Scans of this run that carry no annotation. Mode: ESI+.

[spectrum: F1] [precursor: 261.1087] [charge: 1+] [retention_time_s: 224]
| m/z | abundance |
| ---: | ---: |
| 90.977 | 52 |
| 140.178 | 6 |
| 146.176 | 8 |
| 149.025 | 24 |
| 172.060 | 7 |
| 237.912 | 7 |
| 245.723 | 6 |
| 261.112 | 100 |

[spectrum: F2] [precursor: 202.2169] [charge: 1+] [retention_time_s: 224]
| m/z | abundance |
| ---: | ---: |
| 95.890 | 2 |
| 129.057 | 3 |
| 137.989 | 2 |
| 139.982 | 24 |
| 178.976 | 4 |
| 184.208 | 5 |
| 202.217 | 100 |

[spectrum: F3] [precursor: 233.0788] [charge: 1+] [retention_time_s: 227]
| m/z | abundance |
| ---: | ---: |
| 84.961 | 7 |
| 88.023 | 17 |
| 99.982 | 6 |
| 99.989 | 30 |
| 117.998 | 37 |
| 118.087 | 8 |
| 187.176 | 4 |
| 188.970 | 8 |
| 193.134 | 9 |
| 206.982 | 20 |
| 210.953 | 5 |
| 211.987 | 8 |
| 229.998 | 6 |
| 233.079 | 100 |

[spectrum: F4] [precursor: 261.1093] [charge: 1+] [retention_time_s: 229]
| m/z | abundance |
| ---: | ---: |
| 90.978 | 27 |
| 116.054 | 7 |
| 149.025 | 17 |
| 156.059 | 3 |
| 169.105 | 3 |
| 214.219 | 6 |
| 220.938 | 5 |
| 228.278 | 4 |
| 261.113 | 100 |

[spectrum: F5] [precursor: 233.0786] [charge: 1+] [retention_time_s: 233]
| m/z | abundance |
| ---: | ---: |
| 76.972 | 5 |
| 88.023 | 6 |
| 99.988 | 42 |
| 117.999 | 27 |
| 118.087 | 7 |
| 120.993 | 4 |
| 136.010 | 8 |
| 157.184 | 4 |
| 174.893 | 6 |
| 188.970 | 10 |
| 206.981 | 10 |
| 211.987 | 6 |
| 233.078 | 100 |

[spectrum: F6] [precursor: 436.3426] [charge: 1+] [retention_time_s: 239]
| m/z | abundance |
| ---: | ---: |
| 79.916 | 4 |
| 84.979 | 4 |
| 98.088 | 4 |
| 140.071 | 4 |
| 149.023 | 100 |
| 150.029 | 12 |
| 153.004 | 4 |
| 167.034 | 28 |
| 216.103 | 3 |
| 230.933 | 4 |
| 239.783 | 4 |
| 252.998 | 4 |
| 391.377 | 4 |

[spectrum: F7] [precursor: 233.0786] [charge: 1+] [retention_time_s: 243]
| m/z | abundance |
| ---: | ---: |
| 76.972 | 8 |
| 88.023 | 11 |
| 99.987 | 49 |
| 117.998 | 40 |
| 118.088 | 6 |
| 179.109 | 5 |
| 188.971 | 9 |
| 206.982 | 21 |
| 211.987 | 5 |
| 233.078 | 100 |

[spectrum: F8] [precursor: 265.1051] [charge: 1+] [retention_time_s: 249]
| m/z | abundance |
| ---: | ---: |
| 76.006 | 5 |
| 93.071 | 8 |
| 95.957 | 6 |
| 107.086 | 7 |
| 123.083 | 6 |
| 128.954 | 7 |
| 151.077 | 10 |
| 197.191 | 8 |
| 209.118 | 10 |
| 219.094 | 9 |
| 231.137 | 7 |
| 265.104 | 100 |

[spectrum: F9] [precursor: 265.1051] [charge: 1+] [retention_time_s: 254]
| m/z | abundance |
| ---: | ---: |
| 99.045 | 6 |
| 128.955 | 5 |
| 151.113 | 3 |
| 216.859 | 3 |
| 247.134 | 4 |
| 249.150 | 5 |
| 265.109 | 100 |

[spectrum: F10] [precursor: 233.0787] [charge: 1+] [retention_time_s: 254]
| m/z | abundance |
| ---: | ---: |
| 76.972 | 6 |
| 88.023 | 10 |
| 88.888 | 5 |
| 99.988 | 59 |
| 118.000 | 30 |
| 175.115 | 6 |
| 179.108 | 6 |
| 188.971 | 7 |
| 206.982 | 22 |
| 211.986 | 6 |
| 219.127 | 5 |
| 222.132 | 5 |
| 229.999 | 8 |
| 233.078 | 100 |

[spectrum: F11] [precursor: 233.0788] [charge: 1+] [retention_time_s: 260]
| m/z | abundance |
| ---: | ---: |
| 76.973 | 5 |
| 84.961 | 5 |
| 88.023 | 10 |
| 99.988 | 42 |
| 117.999 | 23 |
| 118.087 | 6 |
| 136.009 | 5 |
| 148.064 | 6 |
| 188.970 | 7 |
| 206.982 | 24 |
| 211.986 | 5 |
| 233.078 | 100 |

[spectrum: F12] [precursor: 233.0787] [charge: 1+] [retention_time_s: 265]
| m/z | abundance |
| ---: | ---: |
| 88.023 | 12 |
| 99.987 | 65 |
| 117.999 | 34 |
| 131.088 | 5 |
| 136.010 | 6 |
| 174.129 | 7 |
| 188.970 | 9 |
| 206.982 | 25 |
| 211.987 | 7 |
| 229.999 | 6 |
| 233.078 | 100 |

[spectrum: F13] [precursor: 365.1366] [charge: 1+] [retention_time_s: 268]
| m/z | abundance |
| ---: | ---: |
| 78.044 | 55 |
| 90.978 | 100 |
| 202.109 | 81 |

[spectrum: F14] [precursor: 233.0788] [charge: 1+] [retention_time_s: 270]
| m/z | abundance |
| ---: | ---: |
| 88.023 | 21 |
| 99.988 | 48 |
| 117.999 | 35 |
| 126.156 | 5 |
| 206.982 | 23 |
| 211.988 | 6 |
| 233.078 | 100 |

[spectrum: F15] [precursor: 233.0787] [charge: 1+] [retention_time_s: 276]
| m/z | abundance |
| ---: | ---: |
| 76.972 | 5 |
| 88.023 | 11 |
| 99.988 | 49 |
| 117.998 | 37 |
| 188.970 | 11 |
| 193.124 | 7 |
| 206.982 | 20 |
| 211.987 | 9 |
| 229.997 | 6 |
| 233.078 | 100 |

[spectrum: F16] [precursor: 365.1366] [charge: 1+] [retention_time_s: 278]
| m/z | abundance |
| ---: | ---: |
| 90.978 | 100 |
| 189.029 | 50 |
| 284.179 | 48 |

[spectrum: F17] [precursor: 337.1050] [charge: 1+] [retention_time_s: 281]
| m/z | abundance |
| ---: | ---: |
| 95.087 | 1 |
| 131.851 | 1 |
| 131.934 | 1 |
| 140.070 | 2 |
| 149.072 | 3 |
| 155.038 | 2 |
| 202.108 | 1 |
| 256.266 | 2 |
| 333.230 | 1 |
| 337.104 | 100 |

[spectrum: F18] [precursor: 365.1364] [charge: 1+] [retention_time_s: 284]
| m/z | abundance |
| ---: | ---: |
| 90.978 | 14 |
| 224.941 | 8 |
| 259.769 | 8 |
| 320.299 | 9 |
| 330.369 | 8 |
| 348.082 | 6 |
| 349.139 | 7 |
| 365.136 | 100 |

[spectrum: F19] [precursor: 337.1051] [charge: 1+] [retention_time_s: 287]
| m/z | abundance |
| ---: | ---: |
| 80.077 | 1 |
| 80.949 | 1 |
| 149.072 | 2 |
| 270.147 | 2 |
| 337.104 | 100 |

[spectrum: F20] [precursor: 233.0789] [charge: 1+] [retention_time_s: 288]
| m/z | abundance |
| ---: | ---: |
| 82.957 | 5 |
| 88.023 | 19 |
| 99.987 | 42 |
| 117.999 | 26 |
| 118.088 | 6 |
| 174.130 | 11 |
| 206.980 | 16 |
| 233.078 | 100 |

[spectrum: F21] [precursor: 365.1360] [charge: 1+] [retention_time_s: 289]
| m/z | abundance |
| ---: | ---: |
| 79.975 | 58 |
| 179.882 | 69 |
| 184.165 | 64 |
| 245.070 | 65 |
| 320.299 | 100 |

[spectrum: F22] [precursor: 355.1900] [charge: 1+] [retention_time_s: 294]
| m/z | abundance |
| ---: | ---: |
| 90.977 | 54 |
| 163.077 | 9 |
| 164.084 | 15 |
| 189.092 | 8 |
| 191.108 | 10 |
| 220.938 | 42 |
| 257.084 | 9 |
| 281.120 | 10 |
| 288.926 | 21 |
| 299.128 | 69 |
| 300.137 | 19 |
| 308.905 | 24 |
| 309.905 | 10 |
| 355.190 | 100 |

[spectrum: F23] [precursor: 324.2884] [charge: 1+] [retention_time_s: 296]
| m/z | abundance |
| ---: | ---: |
| 95.087 | 4 |
| 109.102 | 3 |
| 155.987 | 3 |
| 324.288 | 100 |

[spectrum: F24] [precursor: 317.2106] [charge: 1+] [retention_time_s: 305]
| m/z | abundance |
| ---: | ---: |
| 81.071 | 79 |
| 83.087 | 52 |
| 95.087 | 100 |
| 97.103 | 53 |
| 107.087 | 67 |
| 123.118 | 62 |
| 149.061 | 75 |
| 150.065 | 85 |
| 215.146 | 56 |
| 239.145 | 51 |
| 271.209 | 80 |
| 273.188 | 68 |
| 299.204 | 88 |
| 301.184 | 55 |

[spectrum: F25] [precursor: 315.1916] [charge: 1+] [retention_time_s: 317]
| m/z | abundance |
| ---: | ---: |
| 95.087 | 2 |
| 105.034 | 14 |
| 109.103 | 2 |
| 123.118 | 3 |
| 149.060 | 100 |
| 150.063 | 10 |
| 159.117 | 2 |
| 231.142 | 6 |
| 243.178 | 2 |
| 271.170 | 2 |
| 271.209 | 3 |
| 285.189 | 2 |
| 299.203 | 2 |
| 315.191 | 88 |

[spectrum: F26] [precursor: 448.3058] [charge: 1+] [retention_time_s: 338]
| m/z | abundance |
| ---: | ---: |
| 145.067 | 35 |
| 201.127 | 100 |
| 202.134 | 18 |
| 257.190 | 15 |
| 273.148 | 21 |
| 283.133 | 8 |
| 301.143 | 22 |
| 302.147 | 6 |
| 319.154 | 58 |
| 320.157 | 16 |
| 329.210 | 11 |
| 357.207 | 7 |
| 375.216 | 60 |
| 376.219 | 17 |

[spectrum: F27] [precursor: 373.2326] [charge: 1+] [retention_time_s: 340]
| m/z | abundance |
| ---: | ---: |
| 90.977 | 58 |
| 327.227 | 100 |
| 328.230 | 23 |
| 329.238 | 3 |
| 373.232 | 23 |

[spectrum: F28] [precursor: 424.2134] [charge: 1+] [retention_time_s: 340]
| m/z | abundance |
| ---: | ---: |
| 89.061 | 3 |
| 189.008 | 3 |
| 333.151 | 7 |
| 335.167 | 32 |
| 336.176 | 9 |
| 337.126 | 3 |
| 337.182 | 100 |
| 338.185 | 27 |
| 339.192 | 4 |
| 353.177 | 7 |
| 355.193 | 80 |
| 356.197 | 22 |
| 357.204 | 2 |
| 378.215 | 4 |

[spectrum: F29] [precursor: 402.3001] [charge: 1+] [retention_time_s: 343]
| m/z | abundance |
| ---: | ---: |
| 129.019 | 8 |
| 133.067 | 53 |
| 134.070 | 7 |
| 141.091 | 22 |
| 171.140 | 6 |
| 185.081 | 4 |
| 189.127 | 28 |
| 190.134 | 4 |
| 245.190 | 6 |
| 255.142 | 3 |
| 273.148 | 100 |
| 274.152 | 23 |
| 329.211 | 57 |
| 330.214 | 17 |

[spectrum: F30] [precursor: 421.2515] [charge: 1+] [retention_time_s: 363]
| m/z | abundance |
| ---: | ---: |
| 173.012 | 4 |
| 174.993 | 8 |
| 189.008 | 17 |
| 335.166 | 20 |
| 337.182 | 26 |
| 339.198 | 18 |
| 355.192 | 24 |
| 356.201 | 7 |
| 357.209 | 100 |
| 358.211 | 34 |
| 359.211 | 22 |
| 375.218 | 48 |
| 376.222 | 20 |
| 377.227 | 15 |

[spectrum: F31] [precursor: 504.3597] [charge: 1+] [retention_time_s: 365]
| m/z | abundance |
| ---: | ---: |
| 85.077 | 4 |
| 87.093 | 3 |
| 95.087 | 4 |
| 110.073 | 3 |
| 235.052 | 25 |
| 236.059 | 6 |
| 291.119 | 44 |
| 292.121 | 6 |
| 347.177 | 100 |
| 348.180 | 30 |
| 403.240 | 46 |
| 404.251 | 14 |
| 459.303 | 26 |
| 460.315 | 13 |

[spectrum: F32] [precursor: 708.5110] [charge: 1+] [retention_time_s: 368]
| m/z | abundance |
| ---: | ---: |
| 327.077 | 9 |
| 383.140 | 30 |
| 384.143 | 9 |
| 439.203 | 55 |
| 440.206 | 21 |
| 495.265 | 100 |
| 496.269 | 44 |
| 551.328 | 54 |
| 552.332 | 24 |
| 607.391 | 62 |
| 608.394 | 28 |
| 609.398 | 8 |
| 663.453 | 50 |
| 664.457 | 33 |

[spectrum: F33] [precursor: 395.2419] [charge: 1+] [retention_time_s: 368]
| m/z | abundance |
| ---: | ---: |
| 85.077 | 4 |
| 109.103 | 5 |
| 110.073 | 12 |
| 151.098 | 4 |
| 179.002 | 3 |
| 209.961 | 3 |
| 283.965 | 3 |
| 303.234 | 13 |
| 331.183 | 5 |
| 349.198 | 6 |
| 349.235 | 32 |
| 350.242 | 7 |
| 355.198 | 4 |
| 395.241 | 100 |

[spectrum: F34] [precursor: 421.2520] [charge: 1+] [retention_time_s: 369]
| m/z | abundance |
| ---: | ---: |
| 89.061 | 7 |
| 173.013 | 8 |
| 174.992 | 8 |
| 189.008 | 18 |
| 335.173 | 20 |
| 337.188 | 19 |
| 339.204 | 16 |
| 355.200 | 20 |
| 357.208 | 100 |
| 358.211 | 29 |
| 359.215 | 22 |
| 375.226 | 49 |
| 376.230 | 17 |
| 377.229 | 19 |

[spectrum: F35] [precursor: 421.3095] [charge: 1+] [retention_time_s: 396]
| m/z | abundance |
| ---: | ---: |
| 83.087 | 1 |
| 85.077 | 1 |
| 85.103 | 1 |
| 89.061 | 1 |
| 110.072 | 1 |
| 112.088 | 1 |
| 151.099 | 1 |
| 195.124 | 1 |
| 309.184 | 4 |
| 310.192 | 1 |
| 357.213 | 1 |
| 365.247 | 15 |
| 366.251 | 5 |
| 421.310 | 100 |

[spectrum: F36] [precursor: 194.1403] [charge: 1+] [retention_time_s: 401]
| m/z | abundance |
| ---: | ---: |
| 85.077 | 39 |
| 97.076 | 37 |
| 109.076 | 32 |
| 110.072 | 58 |
| 111.092 | 66 |
| 112.087 | 100 |
| 136.087 | 89 |
| 149.082 | 47 |
| 150.103 | 31 |
| 151.098 | 40 |
| 152.120 | 38 |
| 153.115 | 52 |
| 177.113 | 70 |
| 194.143 | 86 |

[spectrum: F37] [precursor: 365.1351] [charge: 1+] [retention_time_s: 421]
| m/z | abundance |
| ---: | ---: |
| 90.978 | 3 |
| 98.985 | 4 |
| 149.024 | 4 |
| 162.999 | 5 |
| 163.194 | 3 |
| 184.892 | 4 |
| 251.024 | 4 |
| 303.234 | 5 |
| 365.135 | 100 |

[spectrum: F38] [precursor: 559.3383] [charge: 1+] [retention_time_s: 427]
| m/z | abundance |
| ---: | ---: |
| 127.022 | 4 |
| 128.924 | 6 |
| 183.086 | 3 |
| 188.978 | 3 |
| 204.957 | 6 |
| 222.965 | 65 |
| 223.970 | 7 |
| 224.961 | 4 |
| 254.288 | 6 |
| 278.999 | 6 |
| 279.027 | 100 |
| 280.030 | 13 |
| 281.028 | 6 |
| 335.089 | 20 |

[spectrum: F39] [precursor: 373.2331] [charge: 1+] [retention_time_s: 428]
| m/z | abundance |
| ---: | ---: |
| 90.977 | 64 |
| 95.062 | 3 |
| 110.073 | 3 |
| 126.005 | 4 |
| 207.026 | 4 |
| 302.165 | 3 |
| 327.227 | 100 |
| 328.230 | 22 |
| 373.236 | 26 |

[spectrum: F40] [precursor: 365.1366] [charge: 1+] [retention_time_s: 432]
| m/z | abundance |
| ---: | ---: |
| 75.925 | 3 |
| 85.077 | 3 |
| 90.110 | 3 |
| 110.073 | 14 |
| 112.088 | 4 |
| 129.990 | 3 |
| 134.073 | 3 |
| 151.099 | 3 |
| 162.999 | 5 |
| 175.865 | 3 |
| 184.891 | 7 |
| 303.234 | 4 |
| 319.227 | 5 |
| 365.136 | 100 |

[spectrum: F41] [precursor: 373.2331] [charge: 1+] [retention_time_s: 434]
| m/z | abundance |
| ---: | ---: |
| 90.977 | 64 |
| 95.924 | 3 |
| 100.970 | 3 |
| 233.938 | 3 |
| 238.171 | 3 |
| 249.099 | 4 |
| 327.193 | 8 |
| 327.227 | 100 |
| 328.230 | 26 |
| 329.243 | 3 |

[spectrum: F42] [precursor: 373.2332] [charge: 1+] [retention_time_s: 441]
| m/z | abundance |
| ---: | ---: |
| 90.977 | 62 |
| 102.854 | 3 |
| 312.138 | 3 |
| 327.193 | 9 |
| 327.227 | 100 |
| 328.230 | 24 |
| 364.212 | 3 |
| 373.239 | 20 |

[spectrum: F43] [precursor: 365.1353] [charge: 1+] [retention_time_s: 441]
| m/z | abundance |
| ---: | ---: |
| 87.093 | 4 |
| 90.978 | 4 |
| 110.073 | 20 |
| 137.082 | 4 |
| 162.999 | 5 |
| 184.891 | 11 |
| 205.127 | 4 |
| 216.104 | 4 |
| 233.968 | 4 |
| 283.876 | 4 |
| 294.354 | 4 |
| 324.172 | 4 |
| 365.135 | 100 |

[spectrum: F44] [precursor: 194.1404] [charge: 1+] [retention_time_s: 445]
| m/z | abundance |
| ---: | ---: |
| 85.077 | 35 |
| 97.076 | 36 |
| 109.078 | 37 |
| 110.072 | 59 |
| 111.092 | 64 |
| 112.087 | 100 |
| 136.087 | 95 |
| 138.102 | 33 |
| 149.082 | 46 |
| 151.098 | 32 |
| 152.120 | 36 |
| 153.113 | 49 |
| 177.113 | 58 |
| 194.143 | 78 |

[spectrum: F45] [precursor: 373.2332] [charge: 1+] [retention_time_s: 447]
| m/z | abundance |
| ---: | ---: |
| 90.977 | 76 |
| 111.081 | 3 |
| 181.028 | 3 |
| 278.847 | 3 |
| 327.193 | 7 |
| 327.227 | 100 |
| 328.230 | 31 |
| 373.237 | 26 |

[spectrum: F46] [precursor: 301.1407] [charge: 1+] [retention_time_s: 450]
| m/z | abundance |
| ---: | ---: |
| 83.062 | 54 |
| 98.073 | 63 |
| 102.093 | 58 |
| 109.077 | 53 |
| 110.072 | 100 |
| 111.080 | 57 |
| 112.088 | 77 |
| 122.073 | 68 |
| 134.073 | 72 |
| 136.089 | 68 |
| 151.100 | 89 |
| 176.095 | 67 |
| 177.115 | 69 |
| 240.235 | 82 |

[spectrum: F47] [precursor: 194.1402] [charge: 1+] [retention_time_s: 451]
| m/z | abundance |
| ---: | ---: |
| 85.077 | 44 |
| 97.076 | 39 |
| 109.076 | 37 |
| 110.072 | 57 |
| 111.092 | 64 |
| 112.087 | 100 |
| 123.067 | 35 |
| 136.087 | 91 |
| 149.082 | 60 |
| 151.100 | 31 |
| 152.120 | 40 |
| 153.113 | 53 |
| 177.113 | 68 |
| 194.143 | 85 |

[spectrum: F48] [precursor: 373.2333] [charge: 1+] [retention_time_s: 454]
| m/z | abundance |
| ---: | ---: |
| 90.014 | 2 |
| 90.977 | 73 |
| 97.110 | 2 |
| 136.076 | 3 |
| 150.136 | 2 |
| 327.192 | 7 |
| 327.227 | 100 |
| 328.231 | 28 |
| 373.237 | 26 |

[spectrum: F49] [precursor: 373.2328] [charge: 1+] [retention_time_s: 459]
| m/z | abundance |
| ---: | ---: |
| 90.017 | 3 |
| 90.977 | 78 |
| 145.065 | 3 |
| 178.137 | 3 |
| 327.227 | 100 |
| 328.230 | 32 |
| 329.250 | 3 |
| 345.780 | 4 |

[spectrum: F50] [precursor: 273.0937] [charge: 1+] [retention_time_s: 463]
| m/z | abundance |
| ---: | ---: |
| 80.949 | 7 |
| 109.078 | 3 |
| 110.073 | 2 |
| 112.089 | 6 |
| 136.088 | 3 |
| 146.999 | 3 |
| 149.083 | 4 |
| 150.105 | 8 |
| 151.099 | 2 |
| 163.099 | 5 |
| 165.011 | 7 |
| 174.011 | 5 |
| 233.079 | 5 |
| 273.094 | 100 |

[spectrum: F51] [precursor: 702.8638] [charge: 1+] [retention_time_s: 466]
| m/z | abundance |
| ---: | ---: |
| 90.977 | 40 |
| 158.964 | 51 |
| 226.951 | 100 |
| 227.955 | 4 |
| 294.939 | 6 |
| 362.926 | 19 |
| 430.914 | 5 |

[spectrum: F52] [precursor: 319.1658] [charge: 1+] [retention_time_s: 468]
| m/z | abundance |
| ---: | ---: |
| 80.949 | 2 |
| 90.978 | 2 |
| 184.889 | 14 |
| 198.842 | 3 |
| 216.853 | 6 |
| 234.860 | 13 |
| 244.860 | 6 |
| 254.844 | 6 |
| 256.844 | 15 |
| 272.860 | 14 |
| 273.863 | 4 |
| 274.827 | 3 |
| 274.855 | 55 |
| 319.166 | 100 |

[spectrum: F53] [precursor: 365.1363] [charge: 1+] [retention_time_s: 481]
| m/z | abundance |
| ---: | ---: |
| 90.977 | 100 |
| 91.924 | 5 |
| 102.005 | 6 |
| 220.938 | 27 |
| 318.933 | 6 |
| 338.806 | 7 |
| 343.887 | 9 |
| 365.134 | 65 |

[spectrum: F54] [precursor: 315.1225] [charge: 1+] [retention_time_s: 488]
| m/z | abundance |
| ---: | ---: |
| 102.092 | 3 |
| 105.034 | 20 |
| 149.060 | 100 |
| 150.065 | 12 |
| 170.937 | 2 |
| 275.968 | 2 |
| 287.889 | 4 |

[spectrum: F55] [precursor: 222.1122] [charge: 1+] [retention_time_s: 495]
| m/z | abundance |
| ---: | ---: |
| 113.964 | 41 |
| 119.049 | 25 |
| 137.965 | 17 |
| 141.959 | 37 |
| 155.975 | 100 |
| 156.983 | 38 |
| 159.971 | 40 |
| 165.057 | 19 |
| 174.995 | 19 |
| 177.956 | 74 |
| 178.125 | 22 |
| 200.020 | 34 |
| 200.972 | 95 |
| 222.116 | 61 |

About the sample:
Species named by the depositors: Homo sapiens
Acquired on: Q Exactive
Preparation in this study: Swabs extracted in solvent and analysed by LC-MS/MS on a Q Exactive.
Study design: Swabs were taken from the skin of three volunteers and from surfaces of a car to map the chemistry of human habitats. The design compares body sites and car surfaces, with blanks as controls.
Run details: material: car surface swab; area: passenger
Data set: MS Group 3 through 3
Tags: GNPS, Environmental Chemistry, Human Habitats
